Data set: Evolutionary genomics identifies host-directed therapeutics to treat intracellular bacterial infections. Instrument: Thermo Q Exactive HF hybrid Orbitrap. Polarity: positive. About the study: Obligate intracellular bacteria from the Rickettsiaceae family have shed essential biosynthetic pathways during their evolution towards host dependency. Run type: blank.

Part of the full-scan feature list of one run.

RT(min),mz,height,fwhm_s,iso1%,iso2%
2.39,286.8917,2.0e5,12,-,-
2.39,180.1017,1.2e5,10,-,-
2.39,183.0011,1.2e5,7,-,-
2.39,84.0444,8.3e4,13,-,-
2.39,77.0390,2.9e5,5,-,-
2.39,99.0136,1.9e5,2,-,-
2.39,355.8758,1.4e5,14,-,-
2.39,316.2115,1.4e5,10,-,-
2.41,318.8863,1.2e6,29,-,-
2.41,60.0445,1.1e6,6,-,-
2.41,174.9568,2.9e5,31,-,-
2.41,111.5219,1.5e5,9,-,-
2.41,160.9726,8.9e4,22,-,-
2.41,214.1012,4.2e5,7,-,-
2.41,308.8576,3.1e5,20,-,-
2.41,277.8599,2.2e5,16,-,-
2.41,214.0339,1.2e5,7,-,-
2.42,214.1457,1.8e5,42,-,-
2.42,214.0699,1.3e5,3,-,-
2.42,214.1117,1.1e5,5,-,-
2.42,354.7686,9.8e4,18,-,-
2.42,345.8473,9.4e4,9,-,-
2.43,83.0604,1.3e6,5,-,-
2.43,182.9775,4.1e5,5,-,-
2.43,182.9755,3.3e5,20,-,-
2.43,149.0709,2.6e5,8,-,-
2.43,209.9457,2.6e5,33,-,-
2.43,73.0760,2.0e5,133,-,-
2.43,379.2483,1.3e5,5,-,-
2.43,566.5693,1.0e5,22,-,-
2.43,179.1278,9.9e4,36,-,-
2.43,214.9864,8.7e4,3,-,-
2.44,289.8893,3.2e5,25,-,-
2.44,184.5396,1.1e5,4,-,-
2.44,235.1003,9.9e4,29,-,-
2.44,107.5173,9.3e4,27,-,-
2.44,80.0496,1.3e6,3,-,-
2.44,214.0999,4.5e5,10,-,-
2.44,141.9649,8.7e4,5,-,-
2.46,60.0445,1.0e6,5,-,-
2.46,99.0136,2.0e5,5,-,-
2.46,163.9648,8.2e4,15,-,-
2.46,61.0398,8.9e5,10,-,-
2.46,206.1021,1.8e5,16,-,-
2.46,184.0580,1.6e5,19,-,-
2.46,182.9974,1.5e5,15,-,-
2.46,144.9884,9.7e4,2,-,-
2.46,139.1229,8.9e4,23,-,-
2.46,68.9937,8.8e4,14,-,-
2.47,197.1673,1.1e5,3,-,-
2.47,173.9563,1.0e5,15,-,-
2.47,281.0458,9.4e4,16,-,-
2.47,325.0648,8.1e4,11,-,-
2.49,77.0390,2.6e5,4,-,-
2.49,231.1225,8.5e4,3,-,-
2.50,214.1013,4.2e5,11,-,-
2.50,197.1672,9.3e4,3,-,-
2.50,417.9419,1.3e5,32,-,-
2.50,196.1839,1.0e5,10,-,-
2.50,102.0550,8.1e4,31,-,-
2.51,99.0137,1.9e5,7,-,-
2.51,136.0215,1.9e5,17,-,-
2.51,111.5213,1.1e5,3,-,-
2.51,502.8814,1.0e5,14,-,-
2.51,129.1386,8.7e4,7,-,-
2.51,209.1535,8.6e4,11,-,-
2.52,143.9590,6.6e5,52,-,-
2.52,72.9371,2.2e5,19,-,-
2.52,214.0703,1.7e5,5,-,-
2.53,98.9842,1.0e5,16,-,-
2.53,83.0604,1.3e6,4,-,-
2.53,60.0446,1.1e6,22,-,-
2.53,234.2063,5.1e5,13,16,-
2.53,77.0390,2.8e5,8,-,-
2.53,94.0651,1.9e5,63,-,-
2.54,114.0913,1.2e6,18,-,-
2.54,225.0147,1.1e5,11,-,-
2.54,76.0393,8.7e4,67,-,-
2.54,319.0740,8.1e4,8,-,-
2.55,84.0808,8.6e5,45,-,-
2.55,298.0531,1.2e5,11,-,-
2.55,228.2320,1.2e5,24,-,-
2.56,187.9807,9.5e4,10,-,-
2.57,111.5217,1.1e5,3,-,-
2.57,338.0010,8.9e4,5,-,-
2.57,184.9890,2.3e5,4,-,-
2.57,217.9796,1.1e5,31,-,-
2.57,113.0167,9.2e4,11,-,-
2.57,448.9396,8.8e4,14,-,-
2.58,197.1672,1.2e5,9,-,-
2.59,123.0552,1.2e6,45,-,-
2.59,136.1121,1.8e5,10,-,-
2.59,323.0694,1.8e5,15,-,-
2.59,183.0318,1.1e5,9,-,-
2.59,309.2268,8.3e4,4,-,-
2.59,145.9793,8.2e4,5,-,-
2.59,276.1186,1.2e5,13,-,-
2.60,165.0737,8.1e4,6,-,-
2.61,214.9732,8.7e4,4,-,-
2.62,328.8920,9.1e4,5,-,-
2.62,214.0299,1.6e5,3,-,-
2.62,99.0137,1.3e5,5,-,-
2.63,196.1611,2.3e5,3,-,-
2.64,116.0818,4.3e5,64,-,-
2.64,144.1382,3.4e5,11,-,-
2.64,214.0737,1.9e5,18,-,-
2.64,196.1553,1.4e5,7,-,-
2.65,83.0604,1.3e6,7,-,-
2.66,300.8971,8.2e4,19,-,-
2.67,111.5218,1.2e5,6,-,-
2.68,150.1277,1.2e5,30,-,-
2.68,214.1008,3.9e5,4,-,-
2.68,110.5218,3.1e5,3,-,-
2.68,77.0390,2.6e5,3,-,-
2.69,218.2114,4.2e5,13,-,-
2.70,224.9881,1.1e5,12,-,-
2.71,178.9748,1.9e5,12,-,-
2.71,196.1841,1.0e5,5,-,-
2.71,114.0913,1.1e6,5,-,-
2.71,110.5218,3.7e5,5,-,-
2.71,299.0483,1.8e5,13,-,-
2.71,189.9667,1.2e5,11,-,-
2.71,234.9857,9.1e4,13,-,-
2.72,197.1674,9.0e4,6,-,-
2.73,97.9688,1.4e6,3,-,-
2.73,193.9589,6.3e5,11,-,-
2.73,77.0390,2.6e5,6,-,-
2.73,438.8343,1.7e5,9,-,-
2.73,210.9679,1.2e5,7,-,-
2.73,173.9961,1.0e5,11,-,-
2.73,205.9868,8.3e4,12,-,-
2.74,214.0703,1.2e5,11,-,-
2.75,142.9597,2.5e5,12,-,-
2.75,150.9356,2.0e5,11,-,-
2.75,218.9811,1.1e5,13,-,-
2.75,214.1120,1.0e5,3,-,-
2.75,232.9884,2.7e5,12,-,-
2.75,199.9955,2.6e5,12,-,-
2.75,274.1218,1.9e5,13,-,-
2.75,292.9039,1.1e5,10,-,-
2.75,331.8954,9.4e4,18,-,-
2.76,160.9643,1.0e6,12,-,-
2.76,93.0738,5.5e5,109,-,-
2.76,214.0799,4.2e5,6,-,-
2.76,428.8054,1.0e5,10,-,-
2.76,333.0638,8.3e4,9,-,-
2.77,336.1437,1.1e5,4,-,-
2.77,196.1548,1.0e5,3,-,-
2.77,197.0118,1.0e5,7,-,-
2.78,83.0604,1.4e6,4,-,-
2.78,130.1590,9.9e5,2,-,-
2.78,132.1019,6.1e5,54,9,-
2.78,187.1439,4.0e5,10,18,-
2.78,333.9303,3.7e5,10,15,77
2.78,340.0748,2.4e5,13,-,-
2.78,310.1470,2.3e5,3,-,-
2.78,243.0173,1.6e5,12,-,-
2.78,155.9854,1.6e5,13,-,-
2.78,62.0368,1.3e5,11,-,-
2.78,197.1674,1.2e5,13,-,-
2.78,102.0662,1.2e5,15,-,-
2.78,309.1508,1.2e5,4,-,-
2.78,227.9951,9.7e4,6,-,-
2.78,98.0600,9.0e4,17,-,-
2.78,174.1851,8.4e5,16,14,-
2.78,331.0633,5.3e5,10,-,-
2.78,142.9911,3.0e5,25,-,-
2.78,182.9755,2.4e5,16,-,-
2.78,203.9913,2.1e5,11,-,-
2.78,210.1144,1.3e5,5,-,-
2.78,337.9264,1.1e5,5,-,-
2.78,338.1787,9.4e4,4,-,-
2.79,184.9890,1.7e5,4,-,-
2.79,446.9416,1.2e5,19,-,-
2.79,262.1091,1.0e5,8,-,-
2.79,290.2686,8.4e4,6,-,-
2.80,214.0300,1.5e5,8,-,-
2.80,194.9799,1.4e5,8,-,-
2.80,372.0898,1.1e5,7,-,-
2.80,332.0665,9.3e4,12,-,-
2.81,196.1831,9.2e4,5,-,-
2.82,214.0997,4.2e5,10,-,-
2.82,224.9882,8.7e4,12,-,-
2.84,97.9687,1.3e6,30,4,-
2.84,83.0604,1.2e6,3,-,-
2.84,111.0202,7.3e5,2,-,-
2.84,110.5218,3.2e5,33,-,-
2.85,196.1553,1.2e5,7,-,-
2.85,182.9718,9.3e4,14,-,-
2.87,111.5217,9.4e4,10,-,-
2.87,125.1073,2.5e5,29,-,-
2.87,111.9844,8.4e4,28,-,-
2.88,415.9439,2.9e5,36,-,-
2.88,166.1226,9.4e4,16,-,-
2.88,113.0167,8.2e4,4,-,-
2.89,114.0913,1.2e6,13,-,-
2.89,111.0202,8.2e5,10,-,-
2.89,149.0709,1.7e5,6,-,-
2.89,325.0648,1.1e5,13,-,-
2.90,214.0799,3.9e5,5,-,-
2.91,80.0495,1.5e6,18,-,-
2.91,83.0603,1.4e6,3,-,-
2.91,333.0385,2.8e5,7,-,-
2.91,323.0692,2.6e5,9,-,-
2.91,374.0651,2.1e5,6,-,-
2.91,680.4792,1.3e5,19,-,-
2.91,338.0011,1.2e5,17,-,-
2.91,100.9323,9.6e4,12,-,-
2.91,564.0565,9.3e4,10,-,-
2.92,445.0874,1.3e5,9,-,-
2.92,274.9926,1.2e5,12,-,-
2.93,280.0425,1.2e6,11,11,-
2.93,110.0648,9.4e5,9,7,10
2.93,142.1338,8.2e5,7,9,-
2.93,172.1154,1.2e5,6,-,-
2.93,423.9772,9.6e4,16,-,-
2.93,212.1644,8.5e4,8,-,-
2.93,301.0665,8.1e4,5,-,-
2.94,321.0690,1.5e6,10,15,-
2.94,83.0603,1.2e6,3,-,-
2.94,423.1054,7.4e5,7,22,-
2.94,425.9726,5.2e5,36,23,-
2.94,236.0528,4.1e5,11,-,-
2.94,285.0214,3.4e5,9,-,-
2.94,326.0481,2.1e5,9,-,-
2.94,123.0964,1.6e5,9,-,-
2.94,312.1037,1.3e5,4,-,-
2.94,554.0278,9.8e4,7,-,-
2.94,523.0300,9.0e4,9,-,-
2.95,316.0191,4.0e5,9,15,28
2.95,277.0794,1.2e5,12,-,-
2.95,99.0135,1.2e5,3,-,-
2.95,319.0737,1.1e5,8,-,-
2.95,156.9907,1.0e5,7,-,-
2.95,234.1335,9.5e4,17,-,-
2.95,196.2212,8.8e4,17,-,-
2.96,238.0531,1.1e5,7,-,-
2.96,120.0655,1.1e5,10,-,-
2.96,190.1260,8.8e4,15,-,-
2.96,130.1590,8.6e5,44,-,-
2.96,427.9733,1.5e5,13,-,-
2.96,448.9395,1.1e5,7,-,-
2.96,247.0924,8.1e4,12,-,-
2.97,61.0398,1.2e6,2,-,-
2.98,88.0757,6.4e5,8,-,-
2.98,298.0530,1.8e5,9,-,-
2.98,307.0033,1.5e5,14,-,-
2.98,328.8919,8.1e4,38,-,-
2.98,214.0737,2.0e5,53,-,-
2.98,214.1443,1.4e5,6,-,-
2.99,138.0913,6.0e5,8,11,-
2.99,180.1381,2.8e5,8,-,-
2.99,196.1554,1.1e5,6,-,-
2.99,104.0705,8.1e4,20,-,-
3.00,214.0701,1.4e5,10,-,-
3.00,405.9151,9.3e4,33,-,-
3.00,214.1014,4.5e5,20,-,-
3.00,77.0390,3.1e5,12,-,-
3.00,197.1674,1.1e5,4,-,-
3.00,502.8811,1.0e5,10,-,-
3.00,100.5099,8.3e4,8,-,-
3.02,182.9972,8.4e4,6,-,-
3.03,83.0603,1.3e6,5,-,-
3.03,114.0913,1.2e6,11,-,-
3.03,213.0328,1.4e5,12,-,-
3.03,197.1664,8.1e4,4,-,-
3.04,132.1018,5.4e5,5,-,-
3.04,142.9619,2.9e5,39,-,-
3.04,146.1174,1.5e5,8,-,-
3.04,246.2425,1.4e5,5,-,-
3.05,88.1120,6.1e5,6,-,-
3.05,103.1310,4.3e5,13,-,-
3.05,196.1800,2.4e5,12,-,-
3.05,277.8600,1.2e5,6,-,-
3.05,196.1831,1.1e5,5,-,-
3.05,214.9729,8.7e4,6,-,-
3.06,214.1050,1.9e5,12,-,-
3.07,182.9757,2.4e5,14,-,-
3.07,331.8952,8.2e4,22,-,-
3.07,214.1441,1.1e5,5,-,-
3.07,196.1550,1.1e5,12,-,-
3.07,212.1359,9.4e4,19,-,-
3.07,111.5217,8.9e4,13,-,-
3.09,83.0603,1.5e6,3,-,-
3.09,61.0398,1.1e6,8,-,-
3.09,111.0202,6.5e5,27,-,-
3.09,128.0706,1.1e5,24,-,-
3.09,319.8884,9.2e4,26,-,-
3.09,196.1508,9.0e4,2,-,-
3.09,110.5185,8.7e4,6,-,-
3.09,217.9794,8.6e4,34,-,-
3.10,197.1672,1.1e5,5,-,-
3.10,395.7950,9.9e4,18,-,-
3.10,345.8473,8.6e4,10,-,-
3.10,183.0094,8.4e4,6,-,-
3.11,72.9371,1.6e5,27,-,-
3.11,299.9123,1.3e5,19,-,-
3.11,202.1799,1.1e5,13,-,-
3.13,178.0354,8.3e4,16,-,-
3.13,83.0603,1.5e6,10,-,-
3.13,84.0807,7.8e5,5,-,-
3.13,115.0947,1.1e5,46,-,-
3.14,291.8843,8.3e4,21,-,-
3.15,259.1475,1.2e5,8,-,-
3.16,113.9639,1.4e6,3,-,-
3.16,183.9849,2.4e5,16,-,-
3.16,289.9889,1.1e5,13,-,-
3.16,187.9808,8.5e4,9,-,-
3.16,196.2193,9.7e4,15,-,-
3.16,179.0636,9.4e4,7,-,-
3.17,135.1015,9.0e5,29,-,-
3.17,154.1225,9.6e4,5,-,-
3.18,234.2062,9.1e4,7,-,-
3.18,322.8830,1.3e5,25,-,-
3.20,99.0136,1.1e5,7,-,-
3.20,196.1872,8.9e4,4,-,-
3.20,221.1382,8.5e4,22,-,-
3.20,60.0445,1.2e6,44,-,-
3.20,114.0913,1.2e6,5,-,-
3.20,182.9407,8.1e4,19,-,-
3.21,80.0494,1.5e6,2,-,-
3.21,113.9639,1.4e6,2,-,-
3.21,196.1589,2.7e5,90,-,-
3.21,112.0179,2.6e5,33,-,-
3.21,182.9761,2.3e5,11,-,-
3.21,144.1382,1.7e5,10,-,-
3.22,310.8547,1.9e5,49,-,-
3.22,355.8759,1.1e5,19,-,-
3.22,196.1555,1.3e5,8,-,-
3.22,197.1671,1.1e5,7,-,-
3.23,214.0848,6.7e5,3,-,-
3.23,182.9763,2.4e5,10,-,-
3.24,214.0799,5.9e5,3,-,-
3.24,214.1476,1.8e5,6,-,-
3.24,312.8536,9.3e4,14,-,-
3.25,146.1538,7.0e5,12,-,-
3.25,214.0292,1.2e5,4,-,-
3.25,186.1850,1.1e5,61,-,-
3.27,184.9329,1.5e5,20,-,-
3.29,84.0808,8.0e5,9,-,-
3.29,196.1832,1.0e5,2,-,-
3.29,182.9944,1.9e5,18,-,-
3.29,184.9890,1.4e5,6,-,-
3.29,253.1794,9.9e4,13,-,-
3.29,224.9880,8.1e4,22,-,-
3.30,136.0617,1.4e6,73,-,-
3.30,116.0706,9.0e5,92,-,-
3.30,116.1069,3.1e5,95,-,-
3.30,308.8575,3.1e5,43,-,-
3.30,128.1069,1.9e5,114,-,-
3.30,196.1187,1.1e5,13,-,-
3.30,139.0495,8.4e4,4,-,-
3.31,114.0913,1.2e6,13,-,-
3.31,61.0398,9.9e5,8,-,-
3.32,214.1014,6.3e5,18,-,-
3.32,214.0995,5.1e5,13,-,-
3.32,77.0390,3.0e5,16,-,-
3.32,214.1083,1.9e5,3,-,-
3.32,214.0332,1.7e5,9,-,-
3.32,214.1441,1.3e5,5,-,-
3.32,214.0666,9.5e4,3,-,-
3.33,97.9687,1.1e6,50,-,-
3.33,196.1778,2.3e5,11,-,-
3.34,119.1258,2.2e5,9,-,-
3.35,214.1051,2.4e5,11,-,-
3.35,214.1131,1.0e5,5,-,-
3.36,214.0701,1.7e5,5,-,-
3.36,196.1832,1.1e5,5,-,-
3.36,316.8909,9.2e4,24,-,-
3.37,99.0136,8.5e4,6,-,-
3.38,114.1277,4.4e5,15,-,-
3.38,156.1382,3.9e5,8,-,-
3.38,196.1610,2.6e5,4,-,-
3.38,141.0658,2.3e5,101,-,-
3.38,218.2113,1.3e5,5,-,-
3.38,208.1540,2.3e5,47,-,-
3.38,187.1438,2.2e5,8,-,-
3.40,83.0603,1.3e6,6,-,-
3.42,196.1799,2.6e5,23,-,-
3.43,214.0291,1.1e5,13,-,-
3.44,196.2198,9.6e4,15,-,-
3.45,100.0393,1.7e5,10,-,-
3.45,166.1226,1.0e5,15,-,-
3.45,99.0137,9.7e4,2,-,-
3.48,95.0855,1.9e5,32,-,-
3.48,197.1675,1.2e5,20,-,-
3.48,259.1651,8.9e4,6,-,-
3.48,680.4797,1.8e5,23,-,-
3.49,214.1052,1.9e5,2,-,-
3.49,196.1833,8.9e4,5,-,-
3.50,182.9759,2.0e5,17,-,-
3.50,180.1382,1.6e5,7,-,-
3.50,252.1805,8.5e4,54,-,-
3.50,83.0604,1.4e6,7,-,-
3.50,198.1764,3.0e5,178,-,-
3.50,196.1588,2.5e5,5,-,-
3.50,196.1551,1.0e5,2,-,-
3.52,374.9418,1.2e5,10,-,-
3.52,372.9413,2.1e5,20,-,-
3.52,121.0396,1.7e5,8,-,-
